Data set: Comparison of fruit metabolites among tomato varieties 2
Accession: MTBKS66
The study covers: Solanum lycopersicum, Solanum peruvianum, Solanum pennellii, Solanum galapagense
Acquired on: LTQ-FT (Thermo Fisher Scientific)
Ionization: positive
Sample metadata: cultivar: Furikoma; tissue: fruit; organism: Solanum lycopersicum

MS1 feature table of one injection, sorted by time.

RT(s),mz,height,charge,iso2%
7,1124.704,1.1e4,-,-
10,810.951,1.7e4,-,-
10,540.620,1.2e4,-,-
14,267.951,4.8e4,-,-
14,376.040,4.6e4,-,-
15,378.037,5.9e4,-,-
15,540.615,2.7e4,3,-
15,570.328,2.0e4,-,-
15,415.200,1.4e4,-,-
15,415.450,1.3e4,-,-
15,1115.075,1.1e4,-,-
15,359.748,9.6e3,-,-
15,835.423,6.4e3,-,-
15,553.587,3.8e3,-,-
15,309.988,3.6e3,-,-
15,1361.794,3.1e3,-,-
17,553.267,2.3e4,3,-
17,1118.747,9.0e3,1,-
22,810.381,3.2e4,-,-
22,843.460,4.3e3,-,-
23,1102.703,3.2e4,-,-
23,1361.766,5.9e3,-,-
23,821.412,5.1e3,-,-
30,834.423,9.1e3,-,-
30,610.316,4.5e3,-,-
32,810.884,2.4e4,-,-
32,1140.663,8.9e3,-,-
32,641.273,5.5e3,-,-
32,818.390,4.2e3,-,-
33,313.000,1.0e4,-,-
33,359.751,5.3e3,-,-
33,821.911,4.1e3,-,-
33,553.584,3.4e3,-,-
37,310.006,3.2e3,-,-
40,539.606,5.9e3,-,-
40,539.627,5.4e3,-,-
42,1361.779,5.5e3,-,-
42,579.272,4.8e3,-,-
42,610.245,3.3e3,-,-
43,378.038,4.0e4,-,-
43,553.604,1.6e4,-,-
45,376.042,4.2e4,-,-
47,269.948,1.1e4,-,-
47,1115.062,1.0e4,-,-
47,267.947,2.9e3,-,-
48,267.951,4.0e4,-,-
48,810.381,2.8e4,-,-
50,830.394,7.3e3,-,-
50,821.411,7.1e3,-,-
50,812.928,4.3e3,-,-
53,267.951,4.3e4,-,-
55,539.618,7.1e3,-,-
55,266.958,4.2e3,-,-
57,553.268,3.4e4,-,-
57,539.606,6.5e3,-,-
57,269.811,5.2e3,-,-
57,610.315,2.3e3,-,-
60,311.002,3.8e4,-,-
60,830.403,6.2e3,-,-
60,215.849,5.4e3,-,-
60,359.740,5.3e3,-,-
62,1125.695,6.9e3,-,-
63,818.895,2.8e3,-,-
65,558.587,9.2e3,-,-
65,570.818,3.2e3,-,-
67,307.998,4.3e4,-,-
67,235.179,2.3e4,-,-
67,539.616,7.5e3,-,-
67,1495.791,7.5e3,-,-
67,818.395,6.1e3,-,-
67,379.040,5.8e3,-,-
67,310.998,5.0e3,-,-
67,843.462,4.6e3,-,-
67,1123.639,3.4e3,-,-
68,265.954,4.3e4,-,-
68,811.385,1.1e4,-,-
68,376.034,6.0e3,-,-
70,269.815,4.6e3,-,-
73,269.949,1.1e4,-,-
75,308.009,2.9e3,-,-
75,812.406,2.6e3,-,-
77,1101.694,4.8e4,1,-
77,1115.058,1.1e4,-,-
77,415.450,1.0e4,-,-
77,558.923,8.6e3,-,-
77,608.269,7.5e3,-,-
77,359.748,7.5e3,-,-
77,377.042,6.9e3,-,-
77,1115.556,6.8e3,-,-
77,1360.766,6.5e3,-,-
77,215.848,5.5e3,-,-
77,641.273,5.2e3,-,-
77,810.469,4.9e3,-,-
77,235.175,3.8e3,-,-
77,1218.512,3.2e3,-,-
78,553.267,2.1e4,-,-
78,1080.899,4.6e3,-,-
80,1123.642,3.4e3,-,-
82,810.379,3.1e4,2,-
82,269.812,6.2e3,-,-
82,379.040,5.9e3,-,-
82,818.894,4.3e3,-,-
83,821.920,4.5e3,-,-
87,810.845,2.9e3,-,-
88,265.954,4.5e4,-,-
88,312.000,3.8e3,-,-
90,830.399,8.4e3,-,-
90,1139.672,8.1e3,-,-
90,359.742,5.9e3,-,-
95,415.200,1.1e4,-,-
95,811.389,1.1e4,-,-
97,810.972,3.1e3,-,-
98,378.036,4.7e4,-,-
98,376.040,4.2e4,1,-
98,540.949,1.1e4,-,-
100,821.411,6.0e3,-,-
100,539.607,5.5e3,-,-
100,837.379,4.2e3,-,-
105,1101.720,3.6e4,-,-
105,829.400,1.3e4,-,-
105,313.994,7.6e3,-,-
105,540.952,5.5e3,-,-
105,821.917,5.3e3,-,-
106,359.750,6.8e3,-,-
108,1123.700,1.9e4,1,-
108,570.331,1.3e4,-,-
108,1115.071,1.1e4,-,-
108,308.007,7.7e3,-,-
108,310.006,3.9e3,-,-
110,265.954,3.3e4,-,-
110,313.000,9.7e3,-,-
110,834.423,9.4e3,-,-
110,307.992,3.5e3,-,-
111,1219.577,6.0e3,-,-
113,553.937,6.8e3,-,-
115,311.002,4.1e4,-,-
115,810.436,3.0e4,2,-
115,540.614,2.4e4,-,-
115,1124.692,2.0e4,1,-
115,312.999,1.4e4,-,-
115,811.904,1.2e4,-,-
115,1119.735,1.0e4,-,-
115,313.993,1.0e4,-,-
115,625.280,8.3e3,-,-
115,378.031,8.2e3,-,-
115,558.589,7.7e3,-,-
115,376.034,7.5e3,-,-
115,553.253,5.9e3,-,-
115,810.469,5.4e3,-,-
116,553.597,1.8e4,-,-
116,1139.661,1.2e4,-,-
116,539.624,9.5e3,-,-
116,359.752,9.4e3,-,-
116,269.812,7.8e3,-,-
116,269.808,7.2e3,-,-
116,1495.784,6.0e3,-,-
116,818.880,3.5e3,-,-
118,379.040,5.4e3,-,-
119,377.042,5.4e3,-,-
119,1361.797,5.3e3,-,-
119,236.182,4.3e3,-,-
119,267.955,3.4e3,-,-
121,843.464,6.1e3,-,-
123,1114.572,7.9e3,-,-
123,265.938,2.0e3,-,-
126,1361.296,4.2e3,-,-
128,1139.674,7.1e3,-,-
128,811.454,3.3e3,-,-
131,1218.553,1.5e4,-,-
131,312.998,1.1e4,-,-
131,548.272,9.4e3,-,-
131,359.745,8.0e3,-,-
131,612.291,6.9e3,-,-
131,104.165,5.3e3,-,-
131,1123.642,4.9e3,-,-
131,309.986,3.5e3,-,-
133,610.262,6.3e3,-,-
133,811.387,5.4e3,-,-
134,1115.581,3.5e3,-,-
138,265.955,3.7e4,-,-
139,608.271,2.8e3,-,-
143,1101.695,5.0e4,-,-
143,810.882,2.4e4,-,-
143,811.388,8.8e3,-,-
143,267.948,5.1e3,-,-
143,1217.505,2.9e3,-,-
144,267.952,3.9e4,-,-
144,1103.720,8.1e3,-,-
144,811.439,7.7e3,-,-
148,269.812,4.4e3,-,-
149,378.036,5.9e4,1,25
149,267.951,5.7e4,-,-
149,265.954,5.6e4,-,-
149,376.040,5.3e4,-,-
149,1102.714,4.2e4,1,-
149,810.938,3.4e4,-,-
149,1123.691,2.9e4,-,-
149,570.328,2.0e4,-,-
149,269.948,1.7e4,-,-
149,540.949,1.3e4,-,-
